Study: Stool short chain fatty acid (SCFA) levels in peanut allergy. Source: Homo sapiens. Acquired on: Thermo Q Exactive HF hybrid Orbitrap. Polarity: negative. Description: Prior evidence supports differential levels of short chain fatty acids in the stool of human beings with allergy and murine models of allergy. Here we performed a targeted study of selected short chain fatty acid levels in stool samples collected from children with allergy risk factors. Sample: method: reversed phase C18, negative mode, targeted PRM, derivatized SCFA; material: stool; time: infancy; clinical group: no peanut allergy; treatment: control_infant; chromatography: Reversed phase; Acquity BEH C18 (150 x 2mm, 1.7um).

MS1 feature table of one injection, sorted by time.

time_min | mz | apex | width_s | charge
9.45 | 490.0973 | 3.1e4 | 3 | 1
9.45 | 235.9444 | 3.0e4 | 13 | -
9.45 | 495.0891 | 2.8e4 | 3 | 1
9.45 | 459.1279 | 2.3e4 | 4 | -
9.45 | 322.8871 | 2.2e4 | 13 | -
9.45 | 368.0868 | 2.1e4 | 3 | -
9.45 | 302.8995 | 2.0e4 | 12 | -
9.45 | 420.8418 | 1.9e4 | 13 | -
9.45 | 345.9021 | 1.9e4 | 13 | -
9.45 | 463.0783 | 1.5e4 | 3 | -
9.45 | 363.0953 | 1.5e4 | 2 | -
9.45 | 261.0994 | 1.2e4 | 3 | -
9.45 | 164.0459 | 7.5e3 | 11 | -
9.45 | 336.8564 | 6.6e3 | 10 | -
9.45 | 478.1336 | 6.3e3 | 2 | -
9.45 | 307.1053 | 5.7e3 | 1 | -
9.45 | 155.0306 | 5.6e3 | 10 | -
9.45 | 160.9347 | 1.9e4 | 13 | -
9.45 | 395.9091 | 1.7e4 | 13 | -
9.45 | 393.1725 | 1.1e4 | 10 | -
9.45 | 336.0763 | 8.4e3 | 3 | -
9.45 | 209.9188 | 7.0e3 | 10 | -
9.45 | 185.0814 | 6.9e3 | 10 | -
9.45 | 182.9880 | 6.9e3 | 10 | -
9.46 | 180.9230 | 9.5e3 | 11 | -
9.46 | 164.8968 | 7.7e3 | 7 | -
9.46 | 451.1146 | 6.9e3 | 2 | -
9.46 | 211.0973 | 5.9e3 | 7 | -
9.46 | 228.9636 | 5.3e3 | 5 | -
9.46 | 168.9195 | 5.0e3 | 5 | -
9.47 | 399.9204 | 1.2e4 | 11 | -
9.47 | 173.1177 | 6.8e3 | 9 | -
9.47 | 334.8810 | 5.6e3 | 3 | -
9.47 | 379.1628 | 2.6e4 | 3 | -
9.47 | 174.9151 | 1.7e4 | 2 | -
9.47 | 244.9479 | 1.4e4 | 12 | -
9.47 | 379.9224 | 1.3e4 | 12 | -
9.47 | 227.1289 | 1.2e4 | 3 | -
9.47 | 417.9256 | 6.7e3 | 10 | -
9.47 | 232.9981 | 6.1e3 | 9 | -
9.47 | 300.9194 | 5.0e3 | 2 | -
9.48 | 325.9015 | 1.4e4 | 12 | -
9.48 | 340.0091 | 1.2e4 | 2 | -
9.48 | 209.9350 | 1.1e4 | 12 | -
9.48 | 181.0167 | 1.0e4 | 6 | -
9.48 | 171.9464 | 9.3e3 | 10 | -
9.48 | 298.9437 | 1.9e4 | 13 | -
9.48 | 401.9260 | 1.6e4 | 12 | -
9.49 | 226.9180 | 1.4e4 | 11 | -
9.49 | 181.0156 | 1.2e4 | 4 | -
9.49 | 437.8489 | 1.1e4 | 13 | -
9.49 | 224.9991 | 2.2e4 | 14 | -
9.49 | 174.9962 | 2.2e4 | 15 | -
9.50 | 442.0045 | 2.6e4 | 5 | -
9.50 | 182.9211 | 1.6e4 | 4 | -
9.51 | 274.0936 | 3.6e4 | 5 | -
9.51 | 382.0505 | 3.2e4 | 4 | -
9.51 | 337.1001 | 2.8e4 | 4 | -
9.52 | 315.1395 | 3.2e4 | 4 | -
9.52 | 450.0382 | 3.1e4 | 5 | -
9.52 | 359.8716 | 2.9e4 | 20 | -
9.52 | 194.0566 | 2.5e4 | 34 | -
9.52 | 376.0141 | 2.2e4 | 5 | -
9.53 | 380.0513 | 2.8e4 | 4 | -
9.53 | 323.1555 | 2.8e4 | 5 | -
9.53 | 278.0939 | 2.3e4 | 4 | -
9.53 | 196.1167 | 3.5e4 | 4 | -
9.53 | 342.0515 | 2.4e4 | 5 | -
9.53 | 180.9291 | 1.4e4 | 4 | -
9.54 | 331.0197 | 3.5e4 | 5 | -
9.54 | 487.1786 | 3.2e4 | 3 | -
9.54 | 409.0361 | 3.2e4 | 5 | -
9.54 | 218.9822 | 2.9e4 | 37 | -
9.54 | 363.9884 | 2.9e4 | 5 | -
9.55 | 223.1279 | 1.8e4 | 2 | -
9.55 | 174.9140 | 2.7e4 | 5 | -
9.55 | 304.0917 | 1.7e4 | 1 | -
9.55 | 154.8976 | 1.3e4 | 2 | -
9.56 | 219.9499 | 2.2e4 | 16 | -
9.57 | 151.0392 | 1.2e4 | 15 | -
9.57 | 199.9359 | 8.7e3 | 5 | -
9.57 | 180.9230 | 9.3e3 | 6 | -
9.57 | 429.1532 | 8.2e3 | 2 | -
9.57 | 200.9328 | 7.5e3 | 12 | -
9.58 | 329.1268 | 3.0e4 | 4 | -
9.58 | 302.1082 | 2.7e4 | 3 | -
9.58 | 176.8166 | 1.3e4 | 7 | -
9.58 | 304.1048 | 6.5e3 | 2 | -
9.58 | 157.0862 | 6.6e3 | 10 | -
9.59 | 226.9275 | 5.7e3 | 2 | -
9.59 | 222.8858 | 5.6e3 | 32 | -
9.59 | 380.9233 | 5.4e3 | 19 | -
9.59 | 415.8673 | 5.4e3 | 9 | -
9.59 | 232.9981 | 5.2e3 | 14 | -
9.59 | 469.2273 | 5.0e3 | 2 | -
9.59 | 366.9310 | 5.6e3 | 1 | -
9.59 | 323.9386 | 5.1e3 | 11 | -
9.60 | 196.9407 | 1.2e4 | 13 | -
9.60 | 201.9320 | 6.8e3 | 36 | -
9.60 | 324.8592 | 5.9e3 | 38 | -
9.60 | 194.9882 | 5.1e3 | 13 | -
9.60 | 181.0500 | 5.1e3 | 5 | -
9.60 | 227.1288 | 1.2e4 | 4 | -
9.60 | 347.0116 | 6.5e3 | 2 | -
9.61 | 308.1566 | 1.2e4 | 5 | -
9.61 | 199.8982 | 7.9e3 | 5 | -
9.61 | 333.8954 | 6.3e3 | 31 | -
9.61 | 248.8999 | 1.1e4 | 6 | -
9.61 | 280.9385 | 6.1e3 | 10 | -
9.61 | 301.9346 | 5.8e3 | 5 | -
9.61 | 191.9310 | 5.6e3 | 3 | -
9.61 | 164.8967 | 5.5e3 | 9 | -
9.61 | 204.9366 | 5.3e3 | 24 | -
9.62 | 242.1762 | 8.1e3 | 18 | -
9.62 | 399.1840 | 7.0e3 | 2 | -
9.62 | 283.9472 | 6.3e3 | 38 | -
9.62 | 366.8878 | 5.8e3 | 5 | -
9.62 | 210.9293 | 5.4e3 | 10 | -
9.62 | 235.9900 | 1.4e4 | 5 | -
9.62 | 181.0156 | 1.1e4 | 5 | -
9.62 | 318.0622 | 7.7e3 | 5 | -
9.62 | 339.9102 | 7.6e3 | 16 | -
9.62 | 254.9211 | 6.3e3 | 5 | -
9.62 | 243.0101 | 5.8e3 | 8 | -
9.63 | 235.8637 | 6.6e3 | 1 | -
9.63 | 227.9667 | 5.3e3 | 12 | -
9.63 | 289.1310 | 1.8e4 | 5 | -
9.63 | 207.9839 | 5.7e3 | 8 | -
9.64 | 171.9801 | 1.2e4 | 3 | -
9.64 | 324.0953 | 8.1e3 | 3 | -
9.64 | 248.9188 | 7.7e3 | 11 | -
9.64 | 489.8302 | 5.8e3 | 14 | -
9.64 | 354.8961 | 5.2e3 | 5 | -
9.64 | 184.8949 | 5.1e3 | 9 | -
9.64 | 307.1052 | 1.9e4 | 3 | -
9.64 | 297.0762 | 5.5e3 | 3 | -
9.64 | 190.8879 | 5.4e3 | 31 | -
9.65 | 261.0995 | 2.3e4 | 3 | -
9.65 | 199.8987 | 6.9e3 | 4 | -
9.65 | 206.0568 | 5.6e3 | 4 | -
9.66 | 363.8762 | 5.7e3 | 7 | -
9.66 | 205.9355 | 3.4e4 | 3 | -
9.66 | 438.2796 | 1.4e4 | 13 | -
9.67 | 385.8805 | 5.7e3 | 10 | -
9.68 | 237.0769 | 7.8e3 | 3 | -
9.68 | 311.8338 | 5.2e3 | 8 | -
9.68 | 213.0151 | 3.5e4 | 29 | -
9.69 | 207.8776 | 5.2e3 | 25 | -
9.69 | 295.8820 | 5.0e3 | 6 | -
9.69 | 404.1630 | 8.9e3 | 3 | -
9.69 | 381.0885 | 8.8e3 | 3 | -
9.70 | 440.1330 | 2.3e4 | 3 | 1
9.70 | 476.1098 | 6.5e3 | 3 | -
9.70 | 336.1570 | 6.4e3 | 3 | -
9.70 | 205.0116 | 5.1e3 | 17 | -
9.70 | 420.8602 | 5.0e3 | 7 | -
9.71 | 378.0697 | 7.8e3 | 3 | -
9.72 | 212.0198 | 6.4e3 | 79 | -
9.72 | 267.1441 | 5.1e3 | 13 | -
9.73 | 199.8990 | 6.3e3 | 5 | -
9.73 | 352.8726 | 5.5e3 | 13 | -
9.73 | 431.2292 | 8.7e3 | 3 | -
9.73 | 453.2866 | 7.3e3 | 2 | -
9.74 | 399.1315 | 1.1e4 | 2 | -
9.74 | 353.1260 | 5.9e3 | 2 | -
9.75 | 266.1516 | 1.4e4 | 19 | -
9.75 | 255.0373 | 5.8e3 | 3 | -
9.75 | 237.9076 | 5.1e3 | 7 | -
9.76 | 174.9972 | 2.0e4 | 4 | -
9.76 | 235.9909 | 1.2e4 | 17 | -
9.76 | 321.9429 | 6.5e3 | 33 | -
9.76 | 345.0958 | 5.3e3 | 3 | -
9.77 | 295.8821 | 5.1e3 | 10 | -
9.78 | 168.9196 | 5.2e3 | 7 | -
9.78 | 261.9200 | 5.1e3 | 17 | -
9.78 | 366.8879 | 5.0e3 | 8 | -
9.78 | 174.9151 | 1.7e4 | 2 | -
9.78 | 180.9301 | 8.8e3 | 2 | -
9.78 | 214.8919 | 6.7e3 | 5 | -
9.78 | 154.9179 | 5.1e3 | 19 | -
9.79 | 365.1408 | 2.0e4 | 27 | 1
9.79 | 333.1358 | 1.2e4 | 18 | -
9.79 | 401.1227 | 6.7e3 | 4 | -
9.79 | 285.0480 | 1.1e4 | 2 | -
9.79 | 225.9156 | 5.6e3 | 74 | -
9.79 | 166.9259 | 5.6e3 | 4 | -
9.80 | 433.1285 | 6.1e3 | 16 | -
9.80 | 471.2429 | 2.6e4 | 4 | 1
9.80 | 199.8984 | 7.2e3 | 12 | -
9.80 | 453.9270 | 6.1e3 | 27 | -
9.80 | 493.2250 | 5.3e3 | 2 | -
9.80 | 174.9967 | 2.1e4 | 7 | -
9.80 | 181.0161 | 1.0e4 | 11 | -
9.80 | 166.9547 | 9.0e3 | 21 | -
9.80 | 339.9120 | 7.5e3 | 13 | -
9.80 | 415.8671 | 5.3e3 | 3 | -
9.81 | 172.9834 | 9.9e3 | 1 | -
9.81 | 418.1377 | 8.0e3 | 2 | -
9.81 | 348.8596 | 5.6e3 | 6 | -
9.81 | 440.1332 | 8.3e3 | 3 | -
